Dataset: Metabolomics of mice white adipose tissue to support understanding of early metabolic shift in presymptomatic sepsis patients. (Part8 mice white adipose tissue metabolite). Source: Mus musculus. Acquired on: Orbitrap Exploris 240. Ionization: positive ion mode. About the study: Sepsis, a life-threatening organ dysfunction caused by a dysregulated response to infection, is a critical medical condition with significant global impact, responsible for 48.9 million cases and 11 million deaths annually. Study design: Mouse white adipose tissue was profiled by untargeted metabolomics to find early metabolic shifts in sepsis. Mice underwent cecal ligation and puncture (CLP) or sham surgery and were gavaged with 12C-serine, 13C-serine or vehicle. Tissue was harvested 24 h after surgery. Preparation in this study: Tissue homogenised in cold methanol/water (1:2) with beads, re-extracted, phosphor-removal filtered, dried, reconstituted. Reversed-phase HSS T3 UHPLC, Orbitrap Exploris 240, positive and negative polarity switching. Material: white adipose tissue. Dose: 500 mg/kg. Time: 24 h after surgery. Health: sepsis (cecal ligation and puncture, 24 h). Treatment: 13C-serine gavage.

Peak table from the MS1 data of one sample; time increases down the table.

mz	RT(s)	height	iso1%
462.233	279	2.1e5	-
235.119	279	1.7e5	-
389.239	279	1.7e5	-
86.060	280	4.4e5	-
840.292	280	2.2e5	-
840.092	280	1.9e5	-
840.691	280	1.8e5	-
840.492	280	1.8e5	-
210.112	280	1.6e5	-
700.244	281	5.2e5	82
700.411	281	4.9e5	-
196.181	281	4.5e5	-
648.885	281	2.9e5	95
700.745	281	2.8e5	-
373.256	281	2.1e5	-
778.661	281	1.8e5	-
649.053	281	3.3e5	67
236.113	282	1.3e6	11
258.095	282	1.0e6	-
186.076	282	9.5e5	-
138.055	282	5.0e5	-
168.065	282	4.0e5	-
678.588	282	2.7e5	-
678.645	282	2.7e5	-
334.161	282	2.2e5	-
678.700	282	1.8e5	-
642.980	282	1.7e5	-
678.533	282	1.6e5	-
344.062	283	1.3e6	-
224.043	283	7.6e5	-
265.085	283	5.6e5	-
222.656	283	3.6e5	-
422.005	283	3.2e5	-
113.048	283	2.6e5	-
303.166	283	2.3e5	-
698.075	283	2.0e5	-
643.085	283	1.6e5	-
260.197	283	1.5e6	11
124.053	283	9.9e5	-
96.044	283	1.8e5	-
307.025	284	4.2e5	-
418.266	284	4.2e5	-
309.023	284	2.1e5	-
200.074	284	1.7e5	-
215.139	285	1.1e6	10
705.078	285	5.2e5	-
272.160	285	4.9e5	-
416.262	285	4.8e5	-
704.910	285	3.7e5	100
436.235	285	3.2e5	-
846.092	285	1.9e5	-
119.959	285	1.8e5	-
294.181	285	1.5e6	16
251.106	285	8.8e5	-
86.096	285	5.6e5	-
362.220	285	4.3e5	58
497.886	285	3.5e5	-
621.855	285	2.8e5	80
622.106	285	2.6e5	-
498.086	285	2.4e5	-
497.686	285	2.2e5	-
705.411	285	2.2e5	-
845.691	285	1.8e5	-
500.689	286	3.8e5	-
500.489	286	3.0e5	-
330.166	286	2.7e5	-
519.260	286	2.1e5	-
389.251	287	5.5e5	-
292.169	287	3.9e5	-
348.070	287	3.3e5	-
267.134	287	2.7e5	-
417.409	287	2.4e5	-
418.717	287	2.2e5	-
417.242	287	1.9e5	-
208.653	287	4.2e5	-
324.159	287	4.0e5	-
318.166	287	3.2e5	-
377.197	287	2.5e5	-
444.738	287	2.2e5	59
258.174	287	1.6e5	-
303.145	288	1.2e6	22
340.090	288	9.3e5	-
233.113	288	8.7e5	-
225.027	288	8.2e5	-
81.033	288	7.0e5	-
166.072	288	4.7e5	-
300.084	288	4.6e5	-
98.984	288	4.1e5	-
389.239	288	3.5e5	-
345.046	288	3.5e5	-
104.053	288	3.5e5	-
422.989	288	3.3e5	-
167.091	288	2.6e5	-
99.044	288	2.4e5	-
187.108	288	2.0e5	-
402.198	288	1.8e5	-
202.107	288	1.7e5	-
339.059	289	1.1e6	-
488.265	289	8.3e5	42
322.107	289	6.1e5	-
276.156	289	3.9e5	-
375.188	289	3.7e5	-
348.177	289	3.6e5	-
372.206	289	3.2e5	40
313.175	289	2.8e5	-
414.246	289	2.7e5	-
97.028	289	1.9e5	-
340.198	289	1.8e5	-
347.193	289	1.6e5	-
229.155	289	1.5e6	10
407.207	289	4.1e5	-
264.095	289	3.2e5	-
530.305	289	2.6e5	-
409.220	289	2.6e5	-
290.135	289	2.1e5	-
242.647	290	5.5e5	-
236.128	290	3.0e5	13
408.711	290	2.7e5	-
287.681	290	1.9e5	-
156.138	291	7.0e5	-
276.144	291	2.9e5	-
416.262	291	9.6e5	20
311.124	291	7.5e5	-
215.103	291	4.5e5	-
331.182	291	3.4e5	-
279.101	292	4.5e5	11
261.090	292	4.5e5	10
222.656	292	4.5e5	-
359.265	292	3.9e5	-
460.252	292	3.5e5	-
386.113	292	3.4e5	-
324.854	292	3.1e5	56
205.118	293	1.3e6	-
252.159	293	7.9e5	15
345.213	293	5.1e5	-
387.089	293	4.0e5	-
260.160	293	2.6e5	-
171.113	293	1.9e5	-
639.462	293	2.1e5	-
639.279	293	2.1e5	-
703.308	293	2.1e5	-
781.340	293	1.9e5	-
317.218	293	1.9e5	-
703.107	293	1.9e5	57
781.229	293	1.9e5	-
317.182	294	4.4e5	-
703.208	294	3.4e5	-
703.408	294	2.8e5	-
375.236	294	2.7e5	-
639.371	294	2.0e5	-
358.712	294	1.9e5	-
304.187	294	1.9e5	-
639.553	294	1.9e5	-
703.509	294	1.9e5	-
435.202	295	3.4e5	-
345.225	295	2.3e5	-
376.172	295	2.2e5	-
271.065	295	2.1e5	-
167.118	295	1.8e5	-
476.278	295	4.9e5	54
165.041	295	4.1e5	-
389.239	295	1.9e5	26
302.154	295	1.7e5	-
153.066	296	1.1e6	-
251.064	296	4.1e5	-
154.050	296	3.7e5	-
113.035	296	3.1e5	-
359.265	297	4.1e5	-
356.745	297	4.0e5	45
238.144	297	2.4e5	28
398.204	298	3.5e5	-
416.262	298	2.7e5	-
272.682	298	1.7e5	-
397.172	298	1.6e5	-
176.092	298	4.1e5	-
403.230	298	2.6e5	-
301.151	298	1.8e5	-
482.236	299	7.8e5	19
331.197	299	3.5e5	-
360.188	299	2.3e5	-
239.103	300	1.2e6	-
385.129	300	3.8e5	-
417.246	300	3.7e5	-
131.070	300	3.2e5	-
540.069	300	2.2e5	-
445.241	300	1.9e5	-
719.422	300	1.8e5	96
478.108	300	5.4e5	-
225.121	300	4.9e5	-
246.206	300	4.8e5	-
232.154	300	4.8e5	-
260.160	300	1.9e5	-
788.941	300	1.8e5	61
336.096	301	7.4e5	-
375.235	301	3.5e5	-
402.247	301	2.7e5	-
389.251	301	2.3e5	-
340.198	302	1.2e6	-
487.360	302	4.2e5	-
244.184	302	3.4e5	-
436.272	302	1.6e6	47
359.264	302	5.1e5	-
437.251	302	3.1e5	-
257.113	302	3.1e5	-
402.736	302	2.3e5	-
387.271	303	1.4e6	-
471.220	303	8.9e5	-
429.191	303	7.7e5	-
347.229	303	4.3e5	-
459.293	303	4.3e5	-
741.598	303	2.1e5	89
317.218	303	1.8e5	-
889.716	303	1.6e5	-
575.125	304	1.1e6	-
315.679	304	7.8e5	-
359.180	304	7.4e5	30
138.043	304	6.9e5	-
460.288	304	6.5e5	-
369.013	304	5.6e5	-
365.219	304	5.1e5	-
599.091	304	4.1e5	32
741.764	304	4.0e5	-
327.122	304	3.9e5	-
153.066	304	3.5e5	-
197.059	304	3.1e5	-
637.094	304	3.1e5	32
313.126	304	2.2e5	-
398.203	304	2.2e5	-
317.182	304	1.9e5	-
889.916	304	1.7e5	-
489.663	304	1.2e6	70
362.086	304	1.0e6	-
310.176	304	6.9e5	23
412.248	304	4.5e5	34
388.255	304	3.2e5	-
115.075	304	2.1e5	-
201.123	305	3.0e5	-
741.931	305	2.6e5	-
217.118	305	2.0e5	-
345.225	306	1.4e6	13
274.176	306	1.1e6	-
223.118	306	9.8e5	11
402.246	306	7.6e5	-
627.175	306	3.3e5	-
316.188	306	3.0e5	-
199.144	306	2.9e5	-
479.256	306	2.7e5	-
359.265	306	1.4e6	18
314.091	306	8.6e5	36
269.113	306	6.3e5	-
374.240	306	6.2e5	-
306.081	307	7.3e5	-
86.096	307	6.6e5	-
199.180	307	3.2e5	-
347.193	307	2.2e5	-
403.230	307	1.9e5	-
189.123	308	1.5e6	-
331.198	308	4.9e5	-
517.144	308	4.4e5	-
331.234	308	3.8e5	-
332.182	308	3.8e5	-
246.206	308	3.4e5	-
326.182	308	2.8e5	-
396.261	308	2.2e5	-
365.732	308	2.1e5	-
112.051	308	1.6e5	-
271.075	308	9.0e5	14
442.277	308	3.7e5	19
396.010	308	3.2e5	46
401.214	308	3.2e5	-
225.121	308	2.8e5	-
290.171	308	2.5e5	-
207.080	308	2.2e5	-
471.220	308	1.7e5	-
473.308	308	1.6e5	-
348.070	309	7.1e5	-
246.145	309	6.1e5	-
387.272	309	5.3e5	-
417.729	309	3.9e5	-
344.674	309	3.2e5	31
430.228	309	2.5e5	-
528.799	309	1.8e5	-
181.064	310	1.2e6	-
280.129	310	1.1e6	-
311.127	310	8.8e5	-
173.078	310	7.3e5	-
296.124	310	6.8e5	21
409.219	310	5.4e5	-
168.123	310	4.7e5	-
133.086	310	4.5e5	-
436.724	310	3.8e5	-
286.176	310	3.8e5	-
318.166	310	2.4e5	-
293.117	310	2.3e5	-
107.070	310	2.1e5	-
333.109	310	2.0e5	-
346.091	310	4.7e5	-
368.229	310	1.6e5	-
80.049	311	8.4e5	-
485.236	311	6.7e5	20
159.028	311	5.2e5	-
347.229	311	2.1e5	-
455.225	311	1.6e5	-
291.049	312	1.4e6	12
369.141	312	1.0e6	-
543.135	312	9.9e5	-
567.101	312	9.2e5	26
138.043	312	6.2e5	-
345.213	312	3.4e5	-
236.128	312	2.9e5	-
90.055	312	2.7e5	-
470.573	312	2.5e5	-
705.355	312	2.5e5	-
391.219	312	2.0e5	-
114.055	312	1.9e5	-
236.970	312	1.7e5	-
389.250	312	1.7e5	-
253.118	312	9.6e5	-
243.183	312	8.1e5	-
485.359	312	5.9e5	-
487.299	312	5.7e5	-
361.245	312	4.7e5	-
473.240	312	4.5e5	23
460.276	312	4.3e5	-
467.225	312	3.7e5	-
489.303	312	3.2e5	-
294.161	312	2.8e5	-
205.064	312	2.8e5	-
417.246	312	2.2e5	-
71.049	312	1.6e5	-
359.240	313	1.5e6	-
99.044	313	1.0e6	-
387.272	313	5.5e5	-
619.004	313	5.4e5	76
901.044	313	3.3e5	91
66.819	313	2.4e5	-
451.276	314	1.6e6	-
451.026	314	1.5e6	52
244.191	314	6.4e5	-
451.778	314	2.6e5	-
505.288	314	2.5e5	-
644.381	314	2.5e5	-
388.219	314	2.3e5	-
618.669	314	1.7e5	-
349.154	314	1.6e5	-
331.234	314	1.2e6	-
208.133	314	1.0e6	12
276.144	314	5.7e5	-
609.704	314	3.5e5	97
736.291	314	3.4e5	-
736.148	314	3.2e5	-
736.434	314	3.2e5	-
351.203	314	3.1e5	-
644.506	314	2.6e5	-
292.130	314	2.4e5	-
644.131	314	2.2e5	54
736.005	314	1.8e5	-
86.096	315	1.5e6	-
72.081	315	8.1e5	-
375.224	315	2.8e5	-
365.218	315	2.4e5	-
378.133	315	1.7e5	-
444.199	316	9.6e5	-
153.054	316	9.1e5	-
153.041	316	7.4e5	-
135.030	316	5.9e5	-
605.704	316	5.1e5	88
160.076	316	4.6e5	-
368.029	316	3.7e5	-
520.190	316	3.4e5	-
239.648	316	2.7e5	-
542.172	316	2.6e5	-
380.185	316	2.3e5	-
451.230	316	1.9e5	-
549.617	316	1.7e5	98
306.060	316	8.5e5	-
727.861	316	3.9e5	-
402.271	316	3.8e5	-
553.298	316	3.5e5	-
597.122	316	3.3e5	-
283.129	316	3.3e5	-
331.198	316	3.1e5	-
110.035	316	2.4e5	-
739.959	316	2.2e5	100
740.124	316	1.9e5	105
887.948	316	1.8e5	-
625.131	317	1.4e6	-
260.160	317	1.2e6	-
219.134	317	9.3e5	-
624.880	317	8.7e5	96
625.632	317	4.5e5	-
485.576	317	4.2e5	-
171.113	317	4.1e5	-
500.306	317	4.0e5	-
282.142	317	3.6e5	-
500.507	317	3.2e5	-
500.106	317	3.0e5	-
165.031	317	2.9e5	-
832.837	317	2.4e5	157
888.149	317	1.8e5	-
